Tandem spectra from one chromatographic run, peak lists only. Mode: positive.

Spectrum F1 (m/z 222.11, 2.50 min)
strong (>30%): 204.0714
medium (5-30%): 87.9013 148.0524 160.0838 162.0490 163.1076 176.0709 176.9791 178.1668 180.0041 194.0357 203.0157 205.0121 207.0784
weak (<5%): 120.0314 192.1174

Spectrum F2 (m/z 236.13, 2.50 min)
strong (>30%): 218.0365
medium (5-30%): 150.0370 174.1412 176.0563 177.0456 177.9833 180.0831 190.0500 191.9895 194.0464 200.0394 208.0959 219.1710
weak (<5%): 152.1060 173.1492 191.0842

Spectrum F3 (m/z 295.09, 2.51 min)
strong (>30%): 277.0810
medium (5-30%): 232.1234 233.1841 234.0833 235.0774 236.0529 248.0978 249.1392 250.1296 251.0967 258.0466 259.0500 276.0901 278.0773

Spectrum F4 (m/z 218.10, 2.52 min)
strong (>30%): 168.0039 176.0243 185.9985 199.9933
medium (5-30%): 125.9440 137.9717 147.9025 158.0461 160.0961 172.0395 173.9828 175.0980 176.9387 182.1100 188.1808 190.0294 201.0394 209.1105

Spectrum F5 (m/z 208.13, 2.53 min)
strong (>30%): 190.0638
medium (5-30%): 148.0266 150.0910 162.0323 163.0434 164.0990 166.0503 172.1232 180.0487 191.0086 193.1101
weak (<5%): 164.9356 176.1721

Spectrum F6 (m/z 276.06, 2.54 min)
strong (>30%): 258.1176
medium (5-30%): 128.0854 202.0137 211.9769 214.1019 215.1632 215.9398 217.0628 230.1257 231.0880 232.1898 233.2364 234.0798 240.0354 244.3010 248.1275 257.1708 259.0917

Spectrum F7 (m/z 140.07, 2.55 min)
strong (>30%): 97.9067 111.9407 121.9498
medium (5-30%): 94.9924 98.9974 107.9502 112.9666 123.0292
weak (<5%): 94.1173

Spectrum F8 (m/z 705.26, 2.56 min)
strong (>30%): 661.2404 669.0353 687.0863
medium (5-30%): 239.8568 363.0564 544.3694 571.9632 574.9543 589.8145 625.4552 641.3959 644.5930 652.3455 659.1492 670.1989 686.4396 687.7339 688.2612

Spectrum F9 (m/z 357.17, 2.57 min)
strong (>30%): 254.1182 339.1124
medium (5-30%): 224.1020 225.0583 239.1357 268.1191 286.1034 293.1081 298.1103 311.0829 313.1635 321.0302 338.2346 340.0938
weak (<5%): 242.0551 255.1278 261.0866 312.1110

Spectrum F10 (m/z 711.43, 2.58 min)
strong (>30%): 693.0049 694.0714
medium (5-30%): 389.7673 492.0159 631.2177 633.0234 649.0326 667.0805 668.0481 675.1016 676.2775 695.2094
weak (<5%): 250.2412 366.1380 399.4206 485.0758 691.1286

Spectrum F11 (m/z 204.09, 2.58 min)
strong (>30%): 125.9673 185.9516
medium (5-30%): 138.1207 144.0807 158.0147 159.9902 162.0402 167.9730 176.0002 187.1286
weak (<5%): 130.0485 172.1012

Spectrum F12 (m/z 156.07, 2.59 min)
strong (>30%): 113.8974 137.9378
medium (5-30%): 95.9020 109.8666 124.0074 127.9386 138.9831
weak (<5%): 110.8913

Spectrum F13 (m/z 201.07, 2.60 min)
strong (>30%): 183.0563 185.9797
medium (5-30%): 128.8942 142.0315 154.9900 167.9259 173.0380 184.0260
weak (<5%): 110.9114 165.0657

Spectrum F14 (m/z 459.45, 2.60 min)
strong (>30%): 441.0760 442.1902
medium (5-30%): 397.1437 413.1537 414.0648 415.1636 416.1463 423.1147 423.9914
weak (<5%): 394.9626 398.0069 400.0680 425.1431 443.0865

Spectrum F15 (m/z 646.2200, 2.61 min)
strong (>30%): 628.1168
medium (5-30%): 517.0488 600.3220 601.1440 602.2039 610.1474 629.0555
weak (<5%): 584.1873

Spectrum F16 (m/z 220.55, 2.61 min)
strong (>30%): 175.0426 178.0417 192.0814 202.0706 203.0838
medium (5-30%): 138.0655 138.9399 159.9531 161.1393 162.0960 164.0930 174.0516 176.0672 177.0401 179.0808 188.0730 193.0357 204.0799

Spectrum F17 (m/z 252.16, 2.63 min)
strong (>30%): 192.0840 234.1231
medium (5-30%): 164.1008 166.0922 176.0809 177.1614 180.0784 194.1141 206.0950 207.0991 208.1703 210.0787 216.0432 224.1295 235.0029
weak (<5%): 178.0320 193.0872 220.0611

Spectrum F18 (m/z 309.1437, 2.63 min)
strong (>30%): 291.0504
medium (5-30%): 247.1259 263.0941 264.1005 265.0616 273.0298 280.9726 290.1098 292.0564
weak (<5%): 250.0491

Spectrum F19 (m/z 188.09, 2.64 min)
strong (>30%): 142.0030 170.0018
medium (5-30%): 84.0402 124.1349 125.9139 127.9390 144.1065 146.0517 151.9854 156.0899 160.1330 171.0844
weak (<5%): 113.8947 130.0195 132.0478

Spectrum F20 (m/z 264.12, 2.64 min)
strong (>30%): 246.0876
medium (5-30%): 200.0893 202.0769 204.0551 205.0382 218.1149 220.1589 228.1138 236.0787 247.1685
weak (<5%): 178.1339 190.0361 190.9329 222.1905

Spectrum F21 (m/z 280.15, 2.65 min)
strong (>30%): 262.0822
medium (5-30%): 192.0126 194.1057 216.1429 218.1130 220.0746 234.0707 236.0661 244.0955 252.0875 263.1044
weak (<5%): 176.1319 207.9928 235.1381

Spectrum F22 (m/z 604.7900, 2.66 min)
strong (>30%): 586.2065 587.1617
medium (5-30%): 505.2257 527.3073 542.1789 543.0568 558.1171 559.0446 560.1316 561.0739 568.0536 569.1776 577.2387 588.2393
weak (<5%): 470.1437 525.2531 543.8511

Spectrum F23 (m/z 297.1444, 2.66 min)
strong (>30%): 279.0509
medium (5-30%): 236.0557 236.9785 251.0490 252.1211 253.1413 261.0935 278.1849 280.0943
weak (<5%): 235.1161 269.1248

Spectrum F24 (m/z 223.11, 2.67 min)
strong (>30%): 205.0313
medium (5-30%): 148.0132 161.0150 163.0754 175.9610 177.0367 178.0879 179.0878 180.0694 180.9790 195.0929 204.0704 206.0483 207.1141
weak (<5%): 124.0276 148.9408 164.1447

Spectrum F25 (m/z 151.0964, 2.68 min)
strong (>30%): 88.8984 133.0057
medium (5-30%): 107.0238 109.0463 109.9365 123.0211

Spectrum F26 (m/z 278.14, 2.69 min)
strong (>30%): 260.1164
medium (5-30%): 174.0934 190.2009 204.0919 214.0656 216.0727 218.1913 219.1956 232.1702 232.9908 234.1762 236.1777 242.1022 250.1914 261.0526
weak (<5%): 220.1138 235.1026 269.0782

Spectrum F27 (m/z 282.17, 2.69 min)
strong (>30%): 264.0747
medium (5-30%): 196.1504 220.1091 222.0515 236.1095 238.0708 246.0722 265.0384
weak (<5%): 218.1959

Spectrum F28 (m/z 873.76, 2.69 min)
strong (>30%): 621.2274 711.5265 793.3568 846.3916 854.8492 855.4056 856.2131
medium (5-30%): 468.4104 566.4205 607.0363 767.0748 777.5237 811.1745 812.5866 829.3561 830.1753 842.1284 857.5236

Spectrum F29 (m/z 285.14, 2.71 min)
strong (>30%): 267.0874
medium (5-30%): 223.0463 225.1157 226.0683 239.1741 240.0595 241.0697 245.1956 249.2685 257.0548 266.1118 268.0970
weak (<5%): 197.1705 221.1038

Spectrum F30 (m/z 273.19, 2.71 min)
strong (>30%): 172.0202 214.0848 255.1044
medium (5-30%): 83.9553 154.0279 196.1311 211.1865 213.1520 227.1597 229.0998 237.0871 245.1214 256.0277

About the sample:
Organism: Spheciospongia vesparium
Instrument: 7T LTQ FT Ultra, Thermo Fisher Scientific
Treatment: inhalant reef water
Setting: near-shore hard bottom reef
Method: reverse phase LC, positive ESI, FT-ICR
Material: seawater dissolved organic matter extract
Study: MetaboLights MTBLS281 - GNPS Sponge exhalent seawater contains a unique chemical profile of dissolved organic matter
